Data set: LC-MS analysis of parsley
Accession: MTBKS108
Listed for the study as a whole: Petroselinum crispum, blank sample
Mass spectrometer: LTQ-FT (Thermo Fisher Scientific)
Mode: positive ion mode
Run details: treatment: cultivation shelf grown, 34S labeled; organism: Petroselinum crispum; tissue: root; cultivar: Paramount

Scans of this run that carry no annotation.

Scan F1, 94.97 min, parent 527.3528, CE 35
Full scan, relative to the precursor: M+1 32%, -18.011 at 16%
468.417:100 486.536:34 467.381:31 485.587:21 510.508:11 500.532:8 384.357:7 509.874:7 383.268:5 482.577:4

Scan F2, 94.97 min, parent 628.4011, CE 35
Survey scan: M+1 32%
569.461:100 587.525:43 568.321:41 611.314:33 509.464:28 527.022:21 527.655:16 467.307:9 489.594:8 593.317:7 293.259:5 515.770:4

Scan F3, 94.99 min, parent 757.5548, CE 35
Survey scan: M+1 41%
281.069:100 740.497:47 739.517:44 340.963:23 501.785:20 497.410:19 712.457:16 741.332:16 425.521:16 429.334:16 722.742:13 518.859:13 479.251:13 249.184:12 642.778:12 602.185:11 593.405:11 525.443:11 386.001:10 595.335:10 499.565:9 707.761:9 327.098:8 349.277:8 696.454:8 573.500:8 679.516:8 267.150:7

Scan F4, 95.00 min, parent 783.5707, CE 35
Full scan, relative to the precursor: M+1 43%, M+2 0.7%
766.630:100 643.596:85 503.440:46 748.786:38 523.402:37 520.535:22 501.368:20 442.538:19 491.734:15 428.685:14 572.463:14 293.116:13 331.283:13 686.628:13 519.677:11 620.365:11 584.942:11 625.778:11 533.219:11 752.523:11 489.394:10 505.652:10 518.500:10 683.854:10 662.883:10 723.417:9 502.590:9 542.445:9

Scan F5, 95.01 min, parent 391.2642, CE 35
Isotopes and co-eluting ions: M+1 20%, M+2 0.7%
373.295:100 277.221:18 275.154:6

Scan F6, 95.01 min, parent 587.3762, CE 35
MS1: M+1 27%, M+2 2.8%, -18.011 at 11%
527.545:100 485.459:71 526.470:42 569.412:38 545.401:37 568.577:35 467.545:32 544.463:17 559.829:14 509.155:11 333.318:11 289.356:11 343.206:10 387.356:9 503.374:9 499.558:8 558.982:8 414.670:6 348.214:6 425.424:6 488.168:6 578.342:6 351.341:6 435.488:5 541.329:5 206.958:5 330.311:4

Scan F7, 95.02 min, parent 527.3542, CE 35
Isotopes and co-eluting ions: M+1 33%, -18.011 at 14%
467.467:100 468.478:88 486.431:57 485.409:38 509.574:15 510.481:15 383.312:12 369.217:7 285.098:6 259.158:6 482.079:6 321.310:6 271.259:6 384.388:5 385.255:5 401.391:5 203.147:5 273.214:5 444.349:5 329.142:4 429.183:4 374.333:4 400.247:4 229.252:4

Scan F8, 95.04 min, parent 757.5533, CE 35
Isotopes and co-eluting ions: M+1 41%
281.152:100 501.373:40 741.065:29 497.427:18 739.593:15 429.250:13 325.328:12 327.242:12 573.461:10 479.575:10 618.774:10 415.115:9 469.432:9 435.358:8 503.323:8 578.456:8 656.733:7 481.409:7 690.470:7 713.303:7 249.260:6 619.784:6 660.737:6 292.333:5 549.154:5 265.055:5 596.210:5 298.705:5

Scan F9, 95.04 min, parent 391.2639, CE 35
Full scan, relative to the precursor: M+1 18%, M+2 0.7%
373.293:100 277.185:16 275.104:7

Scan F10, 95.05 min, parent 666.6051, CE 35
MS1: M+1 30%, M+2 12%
649.060:100 648.388:90 525.577:70 617.394:63 606.349:50 413.251:48 620.052:45 395.021:45 631.515:41 649.662:40 613.480:38 621.037:38 364.239:36 657.555:32 632.227:32 373.330:31 610.320:31 629.413:29 646.245:29 436.276:27 372.387:27 630.398:27 383.314:26 271.270:25 491.335:25 386.454:25 636.420:23 391.256:23

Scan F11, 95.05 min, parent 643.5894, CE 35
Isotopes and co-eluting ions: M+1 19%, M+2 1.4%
625.469:100 607.656:68 626.408:44 475.355:41 576.391:37 590.364:30 561.872:30 502.282:27 351.201:27 453.437:27 600.667:26 471.840:25 608.400:21 344.785:21 441.504:19 598.555:19 205.117:17 376.947:16 596.990:16 411.179:14 635.420:13

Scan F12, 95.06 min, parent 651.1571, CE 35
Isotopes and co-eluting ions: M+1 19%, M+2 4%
271.166:100 519.168:61 565.123:6 633.071:5 509.549:4

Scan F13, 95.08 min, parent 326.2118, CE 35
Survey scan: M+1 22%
198.071:100 284.233:58 308.243:49 283.258:41 226.129:19 298.271:19 227.128:19 240.221:18 266.231:16 182.192:11 184.071:9 268.234:8 212.075:8 199.103:7 282.230:7 228.198:7 210.145:5 254.195:5 186.140:5 241.182:4

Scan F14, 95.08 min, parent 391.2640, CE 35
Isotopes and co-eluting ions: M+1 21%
373.293:100 277.179:17 275.256:7

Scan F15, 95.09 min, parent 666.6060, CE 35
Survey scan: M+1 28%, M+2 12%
648.526:100 649.460:23 521.416:19 625.793:18 499.323:15 632.196:14 569.419:13 525.671:11 610.606:11 483.321:10 631.509:10 429.402:10 639.433:10 620.312:9 406.099:9 415.271:9 574.242:9 594.327:9 592.183:9 233.222:9 617.477:9 423.269:8 537.716:7 447.055:6 564.137:6

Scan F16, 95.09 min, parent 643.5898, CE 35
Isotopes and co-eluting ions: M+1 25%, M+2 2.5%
625.261:100 439.720:14 588.832:14 625.880:14 437.371:12 615.365:12 335.190:12 375.095:12 585.371:11 469.201:11 386.226:11 602.041:10 502.763:9 610.681:9 327.203:9 387.130:8 607.073:8 499.243:8 597.721:8 222.928:7 543.312:6 332.392:6 608.212:5

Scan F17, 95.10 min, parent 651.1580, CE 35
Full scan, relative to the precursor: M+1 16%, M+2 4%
271.111:100 519.191:60 565.093:8 632.960:4 475.221:4 509.428:4

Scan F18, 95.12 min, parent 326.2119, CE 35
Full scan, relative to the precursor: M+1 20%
198.056:100 284.215:51 308.231:48 283.240:41 298.233:19 240.186:19 227.110:19 226.089:17 266.205:17 182.054:11 268.178:9 184.145:8 212.212:8 228.122:7 186.156:6 199.045:6 210.055:5 254.178:5 241.218:4

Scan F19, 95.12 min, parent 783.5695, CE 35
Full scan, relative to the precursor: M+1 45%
764.499:100 765.361:71 519.267:44 747.265:38 593.514:36 411.497:34 465.429:31 699.253:28 501.378:27 529.485:25 632.214:25 679.905:24 624.503:22 739.645:20 507.545:18 339.190:17 649.442:17 722.249:16 542.152:16 575.646:16 427.333:14 475.515:14 685.354:14 721.569:14 351.391:14 766.784:14 694.710:14 452.011:13

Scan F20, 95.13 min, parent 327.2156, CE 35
198.138:100 284.238:60 308.283:46 283.258:36 227.148:20 309.264:18 240.218:18 199.114:18 226.154:17 298.272:17 266.253:14 285.212:11 182.112:10 228.156:10 184.096:9 212.124:8 268.216:8 241.176:7 210.077:6 186.111:5 185.132:5 254.243:5 267.230:5

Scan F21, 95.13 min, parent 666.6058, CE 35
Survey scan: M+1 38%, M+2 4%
648.456:100 443.476:50 610.403:48 622.616:39 205.225:37 231.139:37 564.556:31 634.480:30 625.357:29 413.439:27 649.483:27 537.937:27 203.192:27 509.368:26 572.112:26 608.417:25 551.794:24 599.585:23 594.211:22 421.938:21 574.117:21 288.193:21 355.070:19 518.173:19 434.840:19 421.326:19 320.342:18 407.502:18

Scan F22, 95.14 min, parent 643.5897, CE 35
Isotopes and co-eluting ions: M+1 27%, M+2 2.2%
625.518:100 583.234:25 441.114:21 626.753:21 391.271:18 375.119:14 514.747:14 473.255:14 510.861:13 565.407:13 575.986:13 580.488:12 351.291:11 615.537:11 522.536:11 370.961:11 489.275:10 393.734:10 550.679:10 523.289:10 289.797:10 542.816:9 599.621:9 279.128:9 607.963:9 416.468:9 614.484:8 436.964:8

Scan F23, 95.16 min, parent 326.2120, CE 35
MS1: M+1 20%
198.083:100 284.241:57 308.214:50 283.228:39 240.212:18 298.272:18 227.082:17 226.098:15 266.251:14 182.174:11 268.228:9 184.051:9 228.182:7 212.058:7 282.267:7 210.180:6 199.082:6 254.198:6 186.056:5 241.134:5 200.216:4

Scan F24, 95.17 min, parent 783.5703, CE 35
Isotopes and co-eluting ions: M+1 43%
764.871:100 521.464:66 600.261:40 765.720:40 662.889:32 500.906:31 509.312:27 503.783:27 446.385:25 747.667:25 417.199:22 752.641:22 739.281:21 523.583:20 540.156:20 390.469:20 737.315:20 543.706:17 419.269:16 610.794:16 711.091:15 731.253:15 621.468:15 534.502:14 708.335:14 590.457:14 612.032:12 435.059:12

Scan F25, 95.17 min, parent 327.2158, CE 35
198.071:100 284.218:63 308.276:48 309.240:40 283.255:34 227.129:24 199.070:21 240.225:18 226.141:16 298.308:16 266.255:15 285.216:11 182.082:10 184.084:10 228.121:10 212.147:8 268.214:8 241.207:8 210.130:7 254.247:5 213.128:5 186.083:5 185.152:5 267.235:5 299.338:5 183.202:4 200.110:4

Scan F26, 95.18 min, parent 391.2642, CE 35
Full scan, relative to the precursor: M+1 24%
374.314:100 373.332:56 277.188:14 278.164:12 276.265:6 275.271:5

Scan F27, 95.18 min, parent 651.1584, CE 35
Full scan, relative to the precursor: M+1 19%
271.071:100 519.234:74 433.140:6 565.247:5

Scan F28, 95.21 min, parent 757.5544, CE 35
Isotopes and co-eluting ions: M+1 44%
739.421:100 501.456:94 697.313:93 497.484:78 738.416:56 479.304:46 706.700:37 431.232:29 699.116:26 475.492:25 549.376:25 710.157:22 428.386:22 469.283:20 373.398:19 715.315:19 720.504:18 511.281:18 626.260:17 677.767:17 628.028:16 407.180:16 643.922:16 725.742:16 595.351:15 624.408:15 460.487:15 711.206:15

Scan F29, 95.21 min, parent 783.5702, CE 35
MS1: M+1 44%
765.571:100 505.551:39 766.271:38 747.392:35 764.690:32 449.287:25 555.723:23 435.301:20 635.513:20 668.615:19 501.543:18 691.771:17 397.434:16 431.475:15 556.387:14 709.581:14 587.862:14 631.434:13 613.891:13 405.160:12 715.594:12 707.239:11 617.357:11 720.116:11 259.061:11 283.050:11 719.496:10 695.865:10

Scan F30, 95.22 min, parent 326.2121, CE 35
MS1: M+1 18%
198.060:100 309.301:79 284.233:61 308.308:45 283.272:35 227.128:26 199.160:21 298.289:16 240.208:16 226.155:15 266.247:14 285.243:12 184.076:10 228.115:10 182.075:10 241.174:9 213.115:8 268.232:8 212.138:7 249.276:6 210.180:6 254.244:5 186.123:5 267.218:5 185.085:5 200.177:4 299.276:4 128.973:4

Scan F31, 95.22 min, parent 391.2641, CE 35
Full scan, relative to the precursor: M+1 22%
374.332:100 373.326:58 277.225:15 278.280:9 276.288:7 275.122:5

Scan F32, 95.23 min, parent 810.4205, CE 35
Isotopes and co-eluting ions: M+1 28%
792.588:100 612.520:54 558.499:48 717.496:31 630.508:30 500.510:26 501.518:26 735.689:22 748.526:20 689.473:20 681.785:18 791.727:17 483.421:16 584.381:15 586.552:13 562.544:13 764.445:12 540.398:12 746.707:12 774.579:11 654.371:10 735.010:9 648.754:9 519.436:8 673.576:8 429.390:8 514.526:7 681.033:7

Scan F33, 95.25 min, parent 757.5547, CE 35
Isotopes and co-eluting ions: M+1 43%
738.579:100 739.553:72 501.501:57 497.256:47 720.903:31 710.419:25 573.264:21 646.594:20 479.554:20 413.040:20 659.057:19 561.346:19 697.238:19 628.267:18 313.032:18 268.304:18 684.562:17 655.727:15 626.183:15 551.275:15 577.158:14 504.891:13 651.590:13 300.941:13 547.329:13 640.357:12 406.496:11 373.118:11

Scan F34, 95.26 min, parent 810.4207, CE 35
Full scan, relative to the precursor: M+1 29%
792.459:100 612.541:46 558.533:44 689.516:36 735.480:29 748.570:28 630.494:27 501.434:25 500.372:24 717.528:22 791.474:15 774.481:15 671.461:13 562.514:10 594.567:10 568.401:10 512.355:9 586.483:9 483.446:9 681.589:9 648.623:9 691.726:9 707.427:8 654.538:8 517.563:8 645.490:7 610.590:7 502.575:7

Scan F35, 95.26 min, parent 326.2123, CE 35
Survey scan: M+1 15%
309.216:100 268.230:96 310.212:39 199.152:14 286.306:14 198.177:10 285.266:10 249.238:9 213.134:8 227.076:8 284.214:7 190.094:7 300.285:7 128.978:6 142.986:6 267.308:5 228.116:5 170.081:5 299.299:5 184.074:5 281.336:4 291.187:4 241.183:4

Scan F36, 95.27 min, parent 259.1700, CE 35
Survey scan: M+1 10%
161.021:100 157.045:15 142.948:15 128.907:15 104.978:12 155.067:11 131.028:10 171.052:9 241.160:9 132.990:9 90.973:8 116.992:7 174.959:7 141.057:6 169.110:6 145.046:6 127.967:5 103.016:5 147.027:5 119.019:5 78.933:5 114.907:5 92.955:4 181.001:4

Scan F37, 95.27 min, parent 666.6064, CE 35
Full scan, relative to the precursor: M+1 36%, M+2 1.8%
649.301:100 599.424:90 650.429:32 529.490:20 483.297:16 615.908:13 338.316:12 600.169:11 457.510:10 633.702:10 583.589:10 347.242:10 383.362:9 531.236:9 551.891:8 635.612:8 482.339:8 501.284:7 312.378:7 415.056:7 576.661:7 547.592:7 488.382:7 622.506:6 581.739:6 439.449:6 632.544:6 618.663:5

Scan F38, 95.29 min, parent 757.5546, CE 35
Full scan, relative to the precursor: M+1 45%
738.854:100 501.686:62 497.383:47 673.320:45 694.149:45 729.335:36 322.275:36 741.391:27 724.234:26 359.391:22 487.170:21 647.561:21 710.703:21 429.039:19 300.283:19 659.671:18 453.666:17 519.409:17 626.372:17 545.761:15 640.436:15 445.194:15 695.944:15 353.414:14 706.439:14 422.025:14 625.350:13 614.570:13

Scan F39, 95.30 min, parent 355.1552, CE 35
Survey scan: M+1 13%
313.238:100 287.099:52 331.124:45 314.243:20 336.315:18 337.204:12 218.982:6 267.123:5 332.138:4

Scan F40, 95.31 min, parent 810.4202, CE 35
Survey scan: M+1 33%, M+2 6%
792.503:100 612.503:42 558.478:38 689.599:35 501.432:32 500.404:28 717.511:24 630.407:22 735.468:22 748.676:18 586.546:15 791.460:14 681.466:13 483.468:11 594.548:11 774.445:10 663.468:10 562.267:9 540.540:9 746.126:8 746.792:8 498.444:8 643.586:8 671.279:8 502.441:7 566.647:7 661.672:7 648.233:6

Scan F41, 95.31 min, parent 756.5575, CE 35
738.541:100 737.486:56 586.329:25 653.767:21 613.660:16 426.163:15 695.758:14 475.505:14 463.225:12 740.513:12 385.104:12 614.679:12 506.316:12 610.540:11 496.380:11 671.675:10 285.046:10 549.322:10 546.508:10 447.284:10 504.495:9 369.293:9 722.555:9 479.363:8 322.285:8 510.285:8 243.164:7 295.319:7

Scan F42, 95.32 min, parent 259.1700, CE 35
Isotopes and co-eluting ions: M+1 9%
160.933:100 157.072:18 143.120:17 129.039:16 241.225:12 154.995:12 105.036:11 171.061:9 133.092:8 145.077:8 90.993:8 130.990:7 116.943:7 185.167:7 119.020:7 141.127:6 203.113:6 127.908:5 78.878:5 142.046:4 106.982:4 159.079:4

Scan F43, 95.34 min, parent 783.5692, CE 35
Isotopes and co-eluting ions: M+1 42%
765.896:100 643.832:63 505.392:54 766.597:54 738.359:43 684.808:37 643.208:33 764.003:26 293.174:26 725.325:26 642.524:25 524.785:25 262.032:25 723.346:24 405.200:24 515.584:21 523.171:21 430.701:21 447.252:19 621.394:19 351.179:18 514.420:18 352.312:18 620.311:18 503.819:17 707.676:17 748.507:16 737.708:16

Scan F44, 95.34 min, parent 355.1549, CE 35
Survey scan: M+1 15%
287.049:100 313.237:75 331.046:28 314.378:12 337.264:11 219.098:11 336.291:10 332.095:6 295.180:5 267.058:4

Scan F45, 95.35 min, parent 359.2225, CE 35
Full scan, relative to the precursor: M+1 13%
341.394:100 219.144:66 275.268:56 257.203:38 251.160:32 145.044:27 159.030:23 201.164:22 229.134:22 162.960:22 247.187:21 131.014:20 173.056:20 187.146:18 161.035:15 215.182:15 133.034:13 205.088:13 183.149:12 177.148:12 135.034:11 189.175:11 129.030:10 117.017:10 121.039:10 191.018:9 148.991:9 175.131:9

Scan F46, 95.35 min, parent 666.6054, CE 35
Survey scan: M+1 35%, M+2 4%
649.619:100 599.436:79 501.400:22 470.128:15 650.571:13 567.640:10 598.364:10 582.249:9 415.390:9 271.212:8 499.961:7 597.413:6 609.328:6 283.136:6 449.407:6 544.744:6 633.778:5 561.699:5 529.547:5 369.415:5 639.833:5 631.361:5 406.497:4 443.296:4

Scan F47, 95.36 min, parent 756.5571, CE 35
738.495:100 562.720:23 657.547:19 720.183:18 737.603:18 741.305:17 454.342:17 433.309:14 629.656:13 510.543:13 431.130:13 586.566:12 455.391:11 512.459:11 644.716:11 391.054:10 275.250:10 681.662:10 369.379:10 500.236:9 688.479:9 723.228:9 609.457:9 589.649:9 611.722:9 739.153:9 519.263:8 357.357:8

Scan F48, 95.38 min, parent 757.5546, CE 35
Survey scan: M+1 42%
281.020:100 502.995:38 341.061:31 739.427:22 497.453:20 415.015:18 479.490:18 298.858:16 429.112:14 740.457:10 741.619:9 391.109:7 659.867:7 664.451:7 723.477:7 655.382:6 682.748:6 355.161:6 248.992:6 722.480:6 423.025:6 537.435:6 671.124:5 421.400:5 669.347:5 697.203:5 426.156:5 507.617:5

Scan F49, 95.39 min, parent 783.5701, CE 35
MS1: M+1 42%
643.580:100 519.373:96 749.753:59 723.460:59 650.441:58 766.483:52 503.151:49 717.526:49 505.338:49 725.808:44 733.892:44 739.660:39 607.574:39 748.686:36 751.442:36 722.633:33 575.759:33 667.528:31 395.272:31 374.202:28 521.166:28 600.137:26 713.606:26 501.314:26 758.439:26 710.482:26 651.593:23 502.243:23

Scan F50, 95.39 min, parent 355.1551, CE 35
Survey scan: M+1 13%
313.213:100 287.061:73 331.075:49 314.305:21 336.345:11 337.267:11 219.043:9 332.156:9 267.037:5 295.280:4

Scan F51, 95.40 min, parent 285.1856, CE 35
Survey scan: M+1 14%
144.974:100 149.025:40 159.095:36 243.222:32 157.038:28 183.043:25 116.932:22 130.859:19 181.992:18 201.146:14 155.008:14 173.095:11 142.932:10 141.048:10 171.059:10 197.100:10 185.135:10 187.108:10 127.008:9 256.266:9 267.217:9 161.024:8 215.194:8 129.026:8 147.095:7 106.942:7 225.191:7 90.965:6
